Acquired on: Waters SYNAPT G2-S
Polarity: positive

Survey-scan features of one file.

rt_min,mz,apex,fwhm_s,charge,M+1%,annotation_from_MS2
12.55,566.3192,3.0e5,12,1,27,
12.55,478.2910,2.3e5,30,-,-,
12.55,361.2725,1.7e5,21,1,23,
12.55,482.3220,1.4e5,16,-,-,
12.55,524.2723,8.9e4,16,1,24,
12.55,481.2302,1.6e4,30,-,-,
12.55,105.1107,1.0e4,16,-,-,
12.63,528.3062,3.5e5,26,-,-,C27H47NO7P+
12.63,542.3194,2.4e5,17,1,26,
12.63,582.2931,4.7e4,12,-,-,
12.63,507.2455,4.6e4,12,-,-,
12.63,558.2930,4.6e4,26,-,-,
12.63,279.2313,2.0e4,21,-,-,
12.69,313.2729,1.3e6,18,-,-,
12.69,508.3379,8.7e5,18,-,-,
12.69,570.3525,3.9e5,25,1,29,LPC 22:5; C30H52NO7P [M+H]+
12.69,357.1689,2.5e4,14,1,29,
12.69,239.0913,1.6e4,14,-,-,
12.69,339.1582,1.1e4,51,1,32,
12.69,195.0289,9.8e3,14,-,-,
12.78,528.3428,2.4e5,17,-,-,
12.78,504.3055,1.0e5,21,1,25,C25H47NO7P+
12.78,642.3583,4.9e4,17,-,-,
12.84,496.3387,9.0e6,18,1,50,LPC 16:0; C24H50NO7P [M+H]+
12.84,478.3274,9.9e5,18,1,23,
12.84,104.1074,3.1e5,21,1,4,
12.84,518.3193,2.9e5,18,1,24,C24H50NNaO7P+
12.84,459.2461,4.7e4,12,1,24,
12.84,599.4366,2.1e4,21,-,-,
12.92,570.2799,1.1e6,16,1,28,
12.92,480.3063,4.3e5,12,1,23,LPE 18:1; C23H46NO7P [M+H]+
12.92,301.2150,2.7e5,21,-,-,
12.92,592.2614,2.3e5,21,1,28,
12.92,385.2720,1.2e5,21,1,26,
12.92,462.2956,1.1e5,12,-,-,
12.92,339.2883,9.6e4,16,-,-,
12.92,534.2931,8.1e4,21,1,25,
12.92,502.2875,5.0e4,12,-,-,
12.92,311.2358,4.6e4,16,-,-,
12.98,522.3544,9.1e6,12,1,53,LPC 18:1; C26H52NO7P [M+H]+
12.98,504.3423,6.7e5,12,1,25,
12.98,544.3350,3.9e5,12,1,23,C26H52NO7P [M+Na]+
12.98,485.2618,5.2e4,12,-,-,
12.98,572.3679,4.2e4,16,-,-,
13.05,482.3582,1.0e6,16,-,-,
13.05,546.2801,3.1e5,16,1,25,
13.05,732.5441,2.0e5,16,-,-,
13.05,528.2693,8.0e4,16,1,28,
13.05,568.2616,6.6e4,16,1,27,
13.05,560.3082,6.0e4,12,-,-,
13.05,361.2721,4.3e4,16,-,-,
13.05,480.3420,4.0e4,12,-,-,
13.05,285.2203,3.0e4,16,-,-,
13.05,441.2378,2.9e4,16,-,-,
13.05,734.5522,1.8e4,35,-,-,
13.05,287.2361,1.7e4,16,-,-,
13.05,522.2807,1.4e4,25,-,-,
13.05,340.2077,1.4e4,21,-,-,
13.05,825.5493,1.3e4,25,-,-,
13.05,269.2256,1.2e4,25,-,-,
13.05,374.2673,1.2e4,16,-,-,
13.05,133.0860,1.0e4,34,-,-,
13.13,548.3690,1.5e6,14,1,29,
13.13,766.5270,2.0e5,18,1,37,
13.13,764.5184,1.5e5,35,1,44,
13.13,623.5001,3.6e4,39,1,44,
13.13,730.5344,2.4e4,34,1,46,
13.13,786.4995,1.9e4,30,-,-,
13.19,510.3530,2.6e6,14,1,26,
13.19,532.3350,3.4e5,18,1,24,
13.19,508.3739,2.3e5,18,-,-,
13.19,591.3829,1.2e4,26,-,-,
13.28,756.5500,4.7e5,30,1,43,
13.28,536.3695,1.9e5,14,-,-,LPC 19:1; C27H54NO7P [M+H]+
13.28,790.5337,8.2e4,34,1,48,
13.28,668.4635,2.2e4,18,2,68,
13.28,649.5154,1.8e4,30,1,43,
13.34,758.5655,1.7e6,26,1,42,C42H81NO8P+
13.34,341.3037,9.9e5,18,-,-,
13.34,782.5644,9.1e5,21,1,41,
13.34,644.3740,2.1e5,14,-,-,
13.34,602.4254,5.7e4,18,2,71,
13.34,580.4133,5.2e4,18,2,57,
13.34,624.4387,4.3e4,21,2,70,
13.34,768.5474,3.3e4,26,1,46,
13.34,558.3996,2.8e4,18,2,60,
13.34,646.4518,2.7e4,14,2,69,
13.34,794.5630,2.3e4,82,-,-,
13.34,514.3742,1.8e4,18,2,48,
13.34,483.8481,1.6e4,18,-,-,
13.34,461.8349,1.5e4,13,-,-,
13.34,505.8606,1.4e4,18,-,-,
13.34,818.5057,1.4e4,46,1,46,
13.34,571.8992,1.3e4,21,-,-,
13.34,526.2879,1.2e4,18,-,-,
13.34,492.3619,1.2e4,13,-,-,
13.34,527.8738,1.2e4,18,2,79,
13.34,549.8865,1.2e4,18,-,-,
13.34,787.5034,1.0e4,51,-,-,
13.42,546.3506,1.7e6,18,1,26,LPC 18:0; C26H54NO7P [M+Na]+
